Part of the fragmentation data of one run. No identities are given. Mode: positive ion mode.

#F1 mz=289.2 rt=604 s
113.1;3%, 115.8;9%, 124.9;9%, 144.9;10%, 153.0;3%, 159.0;15%, 161.1;3%, 191.4;7%, 216.9;34%, 220.8;7%, 223.7;10%, 229.1;7%, 230.3;26%, 231.1;30%, 233.3;4%, 243.1;7%, 243.8;8%, 247.4;13%, 248.0;47%, 249.1;7%, 252.8;24%, 254.0;5%, 257.0;17%, 261.7;5%, 271.1;100%, 272.1;7%, 279.7;9%, 289.1;6%, 289.6;5%

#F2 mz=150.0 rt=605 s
105.8;11%, 129.4;100%, 138.3;30%, 150.0;9%

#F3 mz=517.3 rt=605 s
235.2;31%, 278.9;82%, 353.2;20%, 404.0;16%, 411.4;62%, 415.2;48%, 423.3;28%, 425.5;20%, 429.1;15%, 448.7;30%, 450.6;47%, 459.3;44%, 464.3;19%, 482.3;10%, 498.4;15%, 499.1;100%, 499.7;20%

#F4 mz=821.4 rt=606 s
231.1;77%, 243.4;14%, 269.1;51%, 291.2;4%, 295.1;30%, 297.2;58%, 411.3;100%, 507.6;16%, 519.8;11%, 577.7;6%, 612.2;4%, 667.3;33%, 724.3;49%, 745.4;79%, 747.7;35%, 757.5;41%, 759.7;15%, 804.1;25%, 821.8;67%

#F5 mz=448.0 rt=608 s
136.2;9%, 141.3;11%, 172.9;30%, 217.1;36%, 226.2;40%, 272.0;20%, 275.4;41%, 281.4;11%, 288.9;37%, 303.3;8%, 307.2;15%, 313.0;6%, 349.4;9%, 356.2;20%, 366.5;19%, 374.8;34%, 377.1;43%, 379.3;14%, 383.4;10%, 386.2;10%, 388.3;11%, 390.2;30%, 401.1;9%, 403.0;34%, 410.8;4%, 411.4;80%, 411.9;21%, 413.1;100%, 414.3;11%, 416.3;18%, 429.0;71%, 429.6;55%, 430.2;43%, 431.0;23%, 438.2;25%

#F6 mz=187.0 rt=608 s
87.9;15%, 96.9;20%, 114.8;31%, 116.8;4%, 124.8;35%, 126.9;6%, 130.0;16%, 137.3;5%, 142.8;21%, 144.0;3%, 145.8;100%, 150.8;5%, 155.1;6%, 158.2;3%, 159.2;7%, 163.9;5%, 169.0;34%, 169.9;12%, 187.1;4%

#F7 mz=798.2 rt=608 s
497.6;14%, 536.3;22%, 622.7;73%, 650.8;19%, 712.4;9%, 780.5;100%, 781.3;10%, 797.9;38%, 798.4;3%

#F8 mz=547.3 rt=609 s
175.2;15%, 177.0;67%, 221.0;68%, 222.9;14%, 223.4;13%, 265.1;40%, 267.2;5%, 283.3;16%, 309.2;85%, 323.2;4%, 327.2;5%, 331.1;14%, 353.3;58%, 371.2;37%, 385.5;7%, 397.2;46%, 406.2;12%, 408.8;10%, 415.1;17%, 415.7;3%, 433.3;3%, 441.1;7%, 449.1;5%, 455.2;6%, 459.2;97%, 485.2;9%, 487.9;7%, 489.2;13%, 501.2;32%, 502.8;4%, 503.4;100%, 508.8;6%, 512.2;27%, 528.2;14%, 529.0;6%, 547.2;16%

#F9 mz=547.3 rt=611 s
177.1;72%, 178.0;8%, 182.1;12%, 221.1;41%, 232.0;8%, 235.0;12%, 265.2;100%, 265.9;7%, 267.2;16%, 278.8;11%, 309.1;55%, 310.1;13%, 311.1;13%, 322.8;18%, 336.3;14%, 353.0;18%, 371.4;23%, 397.0;56%, 398.2;10%, 415.4;8%, 416.1;25%, 431.1;14%, 459.2;16%, 460.3;38%, 485.2;49%, 494.9;12%, 503.3;54%, 504.3;28%, 507.7;17%, 512.1;8%, 513.3;12%, 516.2;23%, 519.1;27%, 530.3;26%, 531.0;78%, 531.7;22%

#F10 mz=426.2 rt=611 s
229.3;12%, 246.9;10%, 355.1;3%, 373.2;22%, 390.5;9%, 391.1;100%, 408.3;8%, 409.1;6%, 419.4;4%

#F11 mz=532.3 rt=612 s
221.1;7%, 239.1;9%, 256.8;8%, 281.5;4%, 283.3;3%, 303.3;6%, 309.3;7%, 327.0;7%, 370.3;10%, 371.4;12%, 379.3;7%, 390.7;6%, 391.2;3%, 396.7;3%, 413.0;3%, 414.8;6%, 415.3;22%, 426.7;7%, 479.0;100%, 490.3;9%, 497.2;29%, 514.4;15%, 518.2;7%, 523.6;18%

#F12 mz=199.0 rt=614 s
67.0;12%, 69.0;39%, 70.9;9%, 71.9;17%, 79.0;16%, 80.9;46%, 81.9;6%, 82.9;68%, 84.0;8%, 85.0;7%, 86.0;12%, 92.9;35%, 94.9;42%, 96.1;6%, 96.9;65%, 98.0;8%, 100.0;30%, 107.0;50%, 109.1;7%, 110.9;33%, 114.0;23%, 121.0;35%, 122.0;6%, 123.9;9%, 125.1;17%, 128.1;14%, 129.0;6%, 135.1;11%, 139.1;7%, 142.2;6%, 156.1;11%, 157.9;100%, 163.1;14%, 180.1;15%, 181.0;22%, 199.1;99%

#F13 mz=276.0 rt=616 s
191.3;4%, 195.1;5%, 197.1;7%, 199.0;12%, 203.9;3%, 213.2;6%, 216.0;6%, 216.7;5%, 222.8;3%, 231.2;3%, 234.9;100%, 241.1;6%, 255.1;6%, 257.3;12%, 258.0;15%, 258.6;23%, 259.4;6%

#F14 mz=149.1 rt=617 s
69.0;5%, 70.9;4%, 73.1;48%, 80.8;21%, 92.9;7%, 103.0;7%, 103.9;5%, 105.1;20%, 107.2;14%, 116.9;10%, 121.1;4%, 127.9;67%, 128.5;94%, 130.9;47%, 136.9;78%, 137.6;13%, 149.0;100%

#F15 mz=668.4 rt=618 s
201.4;6%, 219.2;4%, 263.2;8%, 283.2;10%, 289.1;4%, 299.3;4%, 309.4;6%, 315.2;5%, 393.1;4%, 493.5;12%, 508.8;13%, 509.7;7%, 570.7;6%, 581.5;15%, 588.6;5%, 615.2;100%, 621.9;8%, 632.1;14%, 650.0;38%, 659.1;22%

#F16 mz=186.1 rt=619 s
116.1;6%, 129.9;10%, 144.8;18%, 154.1;7%, 168.1;11%, 169.0;100%, 176.4;13%, 186.1;15%

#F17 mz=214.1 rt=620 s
151.0;6%, 158.0;18%, 167.1;4%, 168.0;15%, 172.9;25%, 179.0;11%, 186.0;3%, 196.0;100%, 197.0;7%, 214.2;3%

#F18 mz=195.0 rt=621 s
58.0;4%, 89.0;4%, 132.9;8%, 135.0;17%, 138.0;5%, 153.8;100%, 166.0;4%, 177.1;15%, 195.0;5%

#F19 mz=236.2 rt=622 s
105.1;6%, 124.2;5%, 152.1;3%, 173.1;4%, 175.2;3%, 176.9;4%, 179.6;4%, 180.2;13%, 190.0;5%, 190.9;100%, 194.0;4%, 195.0;26%, 200.2;3%, 204.1;5%, 208.1;4%, 215.0;5%, 218.1;26%, 219.1;9%, 236.0;8%

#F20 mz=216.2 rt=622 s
170.0;7%, 171.1;7%, 174.9;30%, 197.9;100%, 199.1;8%, 216.0;40%

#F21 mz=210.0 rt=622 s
64.0;6%, 67.2;3%, 95.1;6%, 102.9;55%, 106.0;3%, 114.0;4%, 120.7;3%, 123.1;4%, 127.1;61%, 128.0;11%, 132.4;5%, 135.2;7%, 139.4;5%, 140.2;9%, 141.3;6%, 146.1;9%, 147.1;9%, 151.0;9%, 154.1;32%, 162.3;26%, 163.1;23%, 164.0;9%, 166.0;18%, 168.2;16%, 168.9;100%, 173.5;33%, 181.0;13%, 181.8;12%, 187.1;17%, 191.2;31%, 192.2;13%, 193.0;57%, 194.0;100%, 195.2;13%, 201.2;7%, 210.0;47%

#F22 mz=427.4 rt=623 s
129.1;36%, 140.9;4%, 147.1;4%, 149.3;8%, 213.4;6%, 256.3;33%, 269.0;100%, 280.1;9%, 287.1;54%, 315.1;4%, 322.4;4%, 337.3;3%, 363.1;8%, 368.1;9%, 381.1;7%, 382.1;4%, 391.4;4%, 392.3;10%, 400.3;3%, 403.6;8%, 406.4;9%, 408.8;8%, 409.3;18%

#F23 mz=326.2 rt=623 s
240.2;3%, 264.2;4%, 266.1;100%, 268.3;11%, 269.2;9%, 270.1;13%, 285.1;5%

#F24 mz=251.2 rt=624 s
93.3;6%, 101.1;5%, 105.1;7%, 106.0;12%, 115.1;7%, 116.8;100%, 134.9;22%, 157.2;3%, 159.2;3%, 163.2;6%, 175.1;46%, 177.1;11%, 193.1;18%, 201.1;8%, 205.2;5%, 209.0;5%, 210.1;6%, 226.1;3%, 233.1;74%, 234.0;6%, 236.1;11%, 251.1;10%

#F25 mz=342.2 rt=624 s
260.9;53%, 297.1;10%, 301.0;11%, 307.0;3%, 324.1;18%, 325.1;100%, 333.5;4%, 336.2;6%, 342.0;3%

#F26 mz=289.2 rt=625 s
107.1;5%, 118.7;11%, 127.1;6%, 156.3;5%, 171.2;10%, 173.0;5%, 190.1;3%, 196.2;8%, 202.6;12%, 205.8;15%, 211.7;5%, 217.0;5%, 221.2;18%, 229.9;9%, 231.0;16%, 237.1;13%, 243.2;17%, 244.1;8%, 245.3;9%, 248.0;71%, 253.4;36%, 265.7;22%, 266.3;8%, 271.0;100%, 272.0;14%, 289.3;13%

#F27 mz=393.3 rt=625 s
134.0;6%, 149.0;83%, 150.0;100%, 150.9;76%, 166.9;15%, 191.3;8%, 223.0;19%, 248.2;10%, 261.8;37%, 263.0;15%, 276.0;9%, 278.9;5%, 280.2;10%, 281.2;22%, 312.3;28%, 315.0;9%, 320.8;10%, 334.2;13%, 339.5;19%, 347.2;24%, 349.0;16%, 354.9;25%, 358.1;25%, 361.4;5%, 365.2;23%, 366.5;19%, 367.2;29%, 368.6;36%, 375.2;84%, 375.8;22%, 384.7;84%, 387.8;13%, 393.4;87%

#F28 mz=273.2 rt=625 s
147.0;1%, 150.0;1%, 157.0;2%, 159.3;1%, 171.3;2%, 172.1;1%, 186.0;2%, 189.3;4%, 213.2;1%, 214.2;3%, 215.1;13%, 217.0;2%, 226.9;3%, 228.2;4%, 232.2;3%, 237.0;2%, 238.1;1%, 241.1;3%, 245.2;2%, 255.2;20%, 256.1;3%, 259.2;2%, 273.2;100%

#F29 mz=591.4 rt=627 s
177.0;29%, 220.9;49%, 230.1;5%, 265.1;47%, 267.1;5%, 272.5;6%, 283.2;5%, 309.1;21%, 327.1;4%, 328.2;6%, 353.3;34%, 355.2;6%, 371.0;16%, 397.4;13%, 441.4;31%, 443.4;20%, 459.4;26%, 460.4;12%, 466.3;7%, 473.4;11%, 475.1;9%, 479.0;7%, 485.4;11%, 502.0;6%, 503.3;100%, 512.2;8%, 518.5;10%, 522.5;14%, 538.0;7%, 547.0;36%, 554.5;11%, 555.3;13%, 555.8;11%, 556.4;5%, 573.0;93%, 582.4;10%

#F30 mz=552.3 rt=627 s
231.0;10%, 263.3;35%, 342.3;23%, 355.0;3%, 401.3;72%, 411.2;49%, 420.5;16%, 438.5;12%, 440.1;10%, 481.1;100%, 485.6;30%, 493.3;44%, 496.6;41%, 503.9;38%, 508.3;25%, 513.8;19%, 516.9;31%, 533.6;12%, 534.3;63%, 534.9;57%, 552.5;11%

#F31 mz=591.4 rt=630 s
221.1;32%, 266.2;8%, 277.3;12%, 284.2;21%, 298.3;11%, 309.2;9%, 323.2;9%, 327.3;12%, 349.0;8%, 367.3;11%, 371.4;9%, 375.1;22%, 397.5;22%, 406.9;15%, 414.2;11%, 415.4;21%, 425.2;19%, 426.5;19%, 427.3;16%, 431.3;18%, 440.5;15%, 459.6;20%, 471.1;22%, 485.2;23%, 499.1;11%, 504.3;28%, 529.1;51%, 533.3;18%, 541.8;17%, 547.4;24%, 548.3;88%, 554.7;17%, 557.3;42%, 574.1;31%, 575.2;100%, 583.8;23%

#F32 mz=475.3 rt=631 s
249.3;1%, 267.3;1%, 311.4;1%, 317.0;3%, 344.3;1%, 362.4;6%, 363.2;1%, 395.3;3%, 396.0;1%, 397.2;1%, 429.1;2%, 439.1;1%, 457.3;13%, 458.4;3%, 459.5;1%, 466.7;2%, 475.3;100%

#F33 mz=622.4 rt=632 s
279.0;5%, 367.2;3%, 485.2;6%, 550.8;4%, 587.0;23%, 604.1;10%, 605.2;100%

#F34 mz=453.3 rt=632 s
322.3;23%, 323.3;5%, 340.2;4%, 435.3;100%, 436.3;36%

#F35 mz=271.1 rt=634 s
103.1;4%, 104.9;2%, 127.2;2%, 130.4;2%, 131.1;2%, 141.0;2%, 149.1;4%, 152.9;2%, 167.2;6%, 175.1;2%, 181.1;2%, 189.2;4%, 194.0;8%, 197.3;3%, 204.0;3%, 210.7;2%, 212.0;2%, 212.8;2%, 214.9;4%, 224.6;2%, 225.2;2%, 226.0;23%, 228.8;2%, 229.4;2%, 230.0;7%, 234.9;9%, 243.0;8%, 248.1;8%, 250.2;4%, 253.1;33%, 254.0;5%, 271.2;100%

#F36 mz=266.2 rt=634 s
101.0;24%, 112.0;12%, 119.1;18%, 121.2;10%, 123.1;7%, 130.2;4%, 135.8;7%, 153.1;8%, 154.0;8%, 155.9;6%, 159.1;13%, 170.0;10%, 175.3;5%, 180.2;5%, 195.3;8%, 204.0;5%, 221.0;21%, 222.1;8%, 224.2;21%, 224.9;47%, 225.9;19%, 229.8;19%, 238.3;4%, 243.1;13%, 247.9;31%, 249.0;100%, 250.4;17%, 251.3;39%, 257.1;10%, 265.9;40%

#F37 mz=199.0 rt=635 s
66.9;8%, 68.9;27%, 70.9;9%, 71.9;10%, 79.0;12%, 80.9;33%, 83.0;53%, 85.0;4%, 86.0;13%, 92.9;20%, 95.1;29%, 96.0;7%, 97.0;60%, 97.9;7%, 99.9;13%, 106.9;29%, 108.2;6%, 109.0;7%, 110.1;4%, 110.9;33%, 114.1;21%, 121.0;32%, 122.1;7%, 123.0;6%, 124.0;6%, 124.9;16%, 128.1;13%, 135.0;13%, 139.1;6%, 142.1;7%, 156.2;8%, 157.9;65%, 163.2;11%, 180.1;7%, 181.1;20%, 199.2;100%

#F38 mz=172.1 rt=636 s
88.9;17%, 90.0;11%, 125.9;21%, 131.0;4%, 151.4;4%, 154.0;7%, 155.0;100%, 172.0;12%

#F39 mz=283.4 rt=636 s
89.1;3%, 90.9;3%, 95.2;10%, 109.2;5%, 131.1;5%, 134.2;5%, 135.1;9%, 151.2;3%, 163.4;7%, 183.1;4%, 185.0;3%, 210.1;7%, 211.3;8%, 212.1;5%, 214.1;5%, 221.1;3%, 226.3;4%, 237.0;11%, 238.3;5%, 240.3;15%, 241.2;6%, 241.8;9%, 247.3;6%, 265.3;100%, 266.3;7%, 283.0;9%

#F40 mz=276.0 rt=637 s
123.1;3%, 157.1;3%, 177.8;4%, 196.1;3%, 199.2;4%, 213.3;5%, 215.9;4%, 218.5;3%, 220.0;3%, 230.1;4%, 234.8;100%, 239.3;4%, 241.0;25%, 245.2;6%, 247.4;4%, 257.2;7%, 258.0;12%, 258.9;23%

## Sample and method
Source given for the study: sea water
Acquired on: TSQ Vantage (Thermo Scientific)
Setting: coastal bay, surface water
Material: surface seawater
Method: reverse phase LC, TSQ Vantage SRM, ESI
Project: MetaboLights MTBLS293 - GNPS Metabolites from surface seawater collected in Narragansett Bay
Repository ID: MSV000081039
